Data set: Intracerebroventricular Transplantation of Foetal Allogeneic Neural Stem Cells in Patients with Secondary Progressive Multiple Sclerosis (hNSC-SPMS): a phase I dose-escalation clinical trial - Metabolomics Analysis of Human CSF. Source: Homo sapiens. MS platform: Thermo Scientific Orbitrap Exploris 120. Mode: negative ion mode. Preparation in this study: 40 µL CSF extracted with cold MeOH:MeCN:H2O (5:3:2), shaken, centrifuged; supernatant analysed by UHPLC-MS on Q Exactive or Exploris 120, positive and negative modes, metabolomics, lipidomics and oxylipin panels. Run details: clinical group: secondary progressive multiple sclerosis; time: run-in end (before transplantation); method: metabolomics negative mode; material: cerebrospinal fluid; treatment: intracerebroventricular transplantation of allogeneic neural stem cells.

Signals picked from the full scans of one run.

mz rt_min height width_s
354.9611 0.74 5.0e5 8
803.9591 0.74 3.4e5 6
860.9952 0.74 2.9e5 6
627.9348 0.74 2.9e5 4
654.9211 0.74 2.9e5 7
517.4533 0.74 2.6e5 3
690.9033 0.74 2.3e5 6
900.9300 0.74 2.0e5 5
779.9969 0.74 2.0e5 4
244.9632 0.74 1.9e5 5
452.9957 0.74 1.6e5 3
565.9689 0.74 1.3e6 6
232.9655 0.74 1.1e6 9
659.9525 0.74 1.0e6 6
143.0212 0.74 1.0e6 9
508.9644 0.74 7.3e5 8
744.9117 0.74 7.3e5 6
426.9613 0.74 6.9e5 7
666.9425 0.74 5.7e5 7
548.9286 0.74 5.2e5 4
748.9452 0.74 5.1e5 6
528.9323 0.74 5.1e5 6
681.9629 0.74 4.9e5 7
553.9882 0.74 4.6e5 6
682.9744 0.74 3.9e5 7
502.9361 0.74 3.6e5 8
585.9361 0.74 3.4e5 5
702.9709 0.74 3.3e5 7
429.0233 0.74 2.5e5 7
628.9808 0.74 2.2e5 4
525.4690 0.74 2.1e5 5
248.9855 0.74 1.9e5 3
612.4446 0.74 1.8e5 2
220.9446 0.74 1.5e5 3
586.9743 0.74 1.3e6 6
720.9503 0.74 1.1e6 6
556.9442 0.74 9.9e5 7
314.9687 0.74 9.4e5 8
745.9207 0.74 6.9e5 6
632.9488 0.74 6.6e5 6
128.0046 0.74 5.6e5 8
644.9291 0.74 4.7e5 6
630.9597 0.74 4.6e5 7
693.9454 0.74 4.4e5 6
673.9502 0.74 4.3e5 6
646.8772 0.74 4.2e5 4
278.9864 0.74 3.3e5 7
652.4385 0.74 3.3e5 6
565.9400 0.74 3.2e5 6
517.9580 0.74 2.8e5 3
755.9529 0.74 2.8e5 7
586.9329 0.74 2.7e5 4
611.4369 0.74 2.6e5 5
777.8975 0.74 2.4e5 5
818.9271 0.74 2.4e5 6
408.9693 0.74 2.4e5 5
820.9161 0.74 2.4e5 6
850.8753 0.74 2.3e5 6
606.9987 0.74 2.1e5 7
346.9738 0.74 1.9e5 6
794.9656 0.74 1.7e5 5
602.9768 0.74 1.6e5 3
754.9944 0.74 1.6e5 4
638.9472 0.75 1.3e6 7
91.0221 0.75 1.2e6 5
826.9146 0.75 6.8e5 6
504.9711 0.75 6.3e5 6
599.9615 0.75 6.2e5 6
774.9415 0.75 5.5e5 6
705.9255 0.75 4.6e5 6
623.9232 0.75 3.4e5 6
806.9181 0.75 3.4e5 5
483.9658 0.75 3.4e5 4
660.4542 0.75 3.3e5 6
601.9108 0.75 3.3e5 5
495.9464 0.75 3.1e5 3
626.9668 0.75 2.7e5 3
713.4366 0.75 2.7e5 4
697.9114 0.75 2.4e5 6
664.4194 0.75 2.2e5 4
302.9478 0.75 2.1e5 4
544.9351 0.75 2.0e5 6
974.8889 0.75 1.7e5 5
129.0056 0.75 1.5e5 4
724.8863 0.75 1.5e5 2
542.9284 0.75 1.5e5 2
966.9029 0.75 1.3e5 4
164.9781 0.75 4.4e5 6
667.9392 0.75 3.8e5 6
628.4774 0.75 3.1e5 6
788.9373 0.75 3.0e5 6
558.4550 0.75 2.9e5 5
672.4348 0.75 2.7e5 5
740.9792 0.75 1.9e5 5
592.4486 0.75 1.9e5 2
545.9727 0.76 1.1e6 6
892.8864 0.76 4.4e5 5
679.9199 0.76 3.6e5 5
451.9833 0.76 2.9e5 8
818.8989 0.76 2.7e5 5
